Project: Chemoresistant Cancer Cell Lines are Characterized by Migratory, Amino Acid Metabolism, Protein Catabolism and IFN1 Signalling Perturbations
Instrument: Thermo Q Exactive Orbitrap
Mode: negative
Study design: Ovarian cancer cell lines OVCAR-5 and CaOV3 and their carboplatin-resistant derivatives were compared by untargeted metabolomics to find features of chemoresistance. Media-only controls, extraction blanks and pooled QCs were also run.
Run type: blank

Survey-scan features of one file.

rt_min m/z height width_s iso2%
16.06 100.001 3.8e6 85 -
16.06 886.724 3.5e6 96 -
16.06 873.378 2.0e6 22 -
16.06 935.761 1.4e6 10 -
16.06 463.370 1.1e6 32 -
16.06 781.261 1.0e6 18 -
16.06 792.742 9.7e5 15 -
16.06 750.262 9.6e5 26 -
16.08 100.985 8.8e7 10 -
16.08 184.968 5.0e7 206 -
16.08 484.849 3.6e7 151 -
16.08 813.732 2.2e6 45 -
16.08 527.340 1.6e6 19 -
16.08 655.788 1.5e6 30 -
16.08 939.702 1.5e6 57 -
16.08 591.816 1.0e6 23 -
16.08 1089.631 9.1e5 13 -
16.09 824.723 4.2e7 132 -
16.09 844.724 6.1e6 100 -
16.09 303.908 2.9e6 62 -
16.09 855.723 2.7e6 55 -
16.09 91.639 2.1e6 128 -
16.09 895.741 1.4e6 23 -
16.09 102.990 1.1e6 128 -
16.09 516.851 9.6e5 7 -
16.09 744.124 9.2e5 8 -
16.09 717.288 9.2e5 13 -
16.11 378.885 2.8e7 158 -
16.11 473.859 9.0e6 103 -
16.11 842.758 2.3e6 14 -
16.11 689.451 1.5e6 21 -
16.11 695.804 1.3e6 9 -
16.11 772.744 1.3e6 54 -
16.11 932.689 1.2e6 100 -
16.11 667.468 1.1e6 8 -
16.12 719.261 2.3e6 15 -
16.12 860.045 1.9e6 40 -
16.12 655.288 1.7e6 47 -
16.12 294.868 1.2e6 4 -
16.12 915.753 1.1e6 7 -
16.14 334.895 1.3e8 167 -
16.14 347.885 9.8e7 149 -
16.14 685.776 1.2e7 108 -
16.14 696.776 5.7e6 87 -
16.14 895.365 1.5e6 56 -
16.14 474.360 1.4e6 16 -
16.14 845.227 1.4e6 55 -
16.14 759.278 1.1e6 9 -
16.14 680.807 1.1e6 23 -
16.15 100.985 8.3e7 14 -
16.15 710.116 1.5e6 54 -
16.15 948.722 1.3e6 17 -
16.15 717.444 1.3e6 40 -
16.15 898.208 1.2e6 7 -
16.15 123.971 1.2e6 23 -
16.15 884.751 1.2e6 30 -
16.15 782.073 1.2e6 6 -
16.15 774.748 9.4e5 6 -
16.17 718.759 1.8e7 111 -
16.17 736.796 4.7e6 81 -
16.17 904.761 2.0e6 11 -
16.17 432.369 1.4e6 43 -
16.17 682.122 1.4e6 7 -
16.17 722.139 1.2e6 14 -
16.17 726.304 1.1e6 8 -
16.18 769.769 3.0e6 68 -
16.18 96.988 2.2e6 6 -
16.18 831.768 1.2e6 23 -
16.18 845.726 1.1e6 20 -
16.18 602.305 1.1e6 5 -
16.18 977.752 1.0e6 16 -
16.18 751.451 9.9e5 30 -
16.18 816.080 9.4e5 5 -
16.20 400.812 1.3e6 140 -
16.20 708.269 1.2e6 14 -
16.20 754.416 1.1e6 15 -
16.20 373.884 9.8e5 11 -
16.20 1001.327 9.5e5 11 -
16.21 674.795 5.4e6 91 -
16.21 250.939 4.7e6 193 -
16.21 820.778 2.4e6 13 -
16.21 558.342 1.3e6 10 -
16.23 931.186 1.1e6 11 -
16.23 926.744 1.0e6 17 -
16.23 729.468 9.6e5 8 -
16.24 613.296 2.8e6 89 -
16.24 913.778 1.2e6 24 -
16.24 981.695 1.0e6 18 -
16.24 432.870 9.7e5 7 -
16.26 739.260 2.0e6 35 -
16.26 772.243 1.8e6 19 -
16.27 268.924 2.0e7 176 -
16.27 348.887 6.2e6 111 -
16.27 295.405 3.6e6 112 -
16.27 825.225 2.0e6 50 -
16.27 390.879 1.6e6 44 -
16.27 739.428 1.5e6 6 -
16.27 294.868 1.1e6 6 -
16.27 134.973 1.1e6 28 -
16.27 732.761 9.9e5 11 -
16.29 96.988 1.9e6 13 -
16.29 315.401 1.2e6 27 -
16.30 909.708 1.4e6 17 -
16.30 1142.613 9.9e5 22 -
16.32 230.936 3.5e6 173 -
16.32 864.732 2.3e6 29 -
16.32 323.905 1.0e6 43 -
16.33 758.778 3.8e6 86 -
16.35 164.964 1.5e6 167 -
16.35 716.128 1.4e6 37 -
16.35 692.832 1.0e6 17 -
16.36 474.860 9.4e5 20 -
16.38 817.396 1.0e6 10 -
16.39 666.780 1.7e6 14 -
16.39 792.245 1.7e6 25 -
16.41 294.868 1.3e6 6 -
16.41 648.117 1.3e6 10 -
16.41 1072.726 1.2e6 8 -
16.41 188.921 1.0e6 168 -
16.42 708.802 1.3e6 20 -
16.42 871.788 9.7e5 6 -
16.42 988.744 9.5e5 15 -
16.45 661.832 2.1e6 18 -
16.45 917.721 1.2e6 13 -
16.45 829.799 9.4e5 5 -
16.47 895.740 1.1e6 19 -
16.53 162.960 9.9e7 194 -
16.53 228.908 1.4e6 40 -
16.53 664.307 1.1e6 12 -
16.54 202.952 1.5e6 93 -
16.56 100.985 7.2e7 11 -
16.56 187.866 6.2e6 188 -
16.57 96.988 2.0e6 10 -
16.57 716.126 1.1e6 14 -
16.57 661.450 9.5e5 16 -
16.60 189.864 1.8e6 62 -
16.60 711.433 1.0e6 16 -
16.60 937.731 9.1e5 8 -
16.62 759.281 9.2e5 7 -
16.63 96.988 2.0e6 28 -
16.72 274.800 1.5e6 27 -
16.74 100.985 6.5e7 6 -
16.82 185.868 6.9e6 187 -
17.13 205.832 4.6e7 215 -
17.22 214.832 3.3e6 173 -
17.22 212.834 2.8e6 171 -
17.22 209.827 2.6e6 212 -
17.22 216.830 1.3e6 168 -
17.36 385.695 2.7e6 152 -
17.39 114.901 1.7e7 228 -
17.45 381.699 1.7e6 101 -
17.45 316.726 1.6e6 80 -
17.47 203.834 3.9e7 203 -
17.47 294.764 2.2e7 174 -
17.47 207.830 1.9e7 201 -
17.47 292.767 1.4e7 173 -
17.47 296.762 1.3e7 174 -
17.47 298.760 3.7e6 174 -
17.47 314.728 3.7e6 84 -
17.47 383.697 3.3e6 161 -
17.47 387.693 1.3e6 136 -
17.51 96.935 1.6e6 34 -
17.54 94.980 2.8e6 113 -
17.68 116.899 1.4e7 229 -
17.70 94.980 2.6e6 9 -
17.71 118.897 3.2e6 221 -
17.73 216.795 3.8e6 59 -
17.74 94.980 2.5e6 6 -
17.85 332.659 2.9e6 46 -
17.85 334.657 1.9e6 44 -
17.85 96.935 1.7e6 5 -
17.86 212.800 4.5e6 59 -
17.86 94.980 2.6e6 5 -
17.86 238.756 1.2e6 57 -
17.88 232.763 2.1e7 59 -
17.88 234.761 1.5e7 60 -
17.88 230.766 1.1e7 59 -
17.88 236.758 5.8e6 59 -
17.88 330.662 2.6e6 43 -
17.88 328.664 1.0e6 46 -
17.90 214.797 6.8e6 59 -
17.90 218.793 1.1e6 56 -
17.91 513.328 1.4e6 197 -
18.03 204.913 1.4e6 24 -
18.11 451.328 1.9e6 188 -
18.12 223.798 1.5e7 174 56
18.12 221.800 9.4e6 175 -
18.12 312.730 4.5e6 84 -
18.12 310.733 2.4e6 84 -
18.12 227.793 2.2e6 165 -
18.15 100.985 2.9e6 5 -
18.22 94.980 2.2e6 5 -
18.26 225.160 2.5e6 241 -
18.32 182.931 1.8e6 89 -
18.32 200.941 1.0e6 80 -
18.38 138.941 1.6e6 84 -
18.40 134.865 2.8e7 106 -
18.40 220.887 5.0e6 69 -
18.40 138.860 1.5e6 100 -
18.47 320.843 1.6e6 55 -
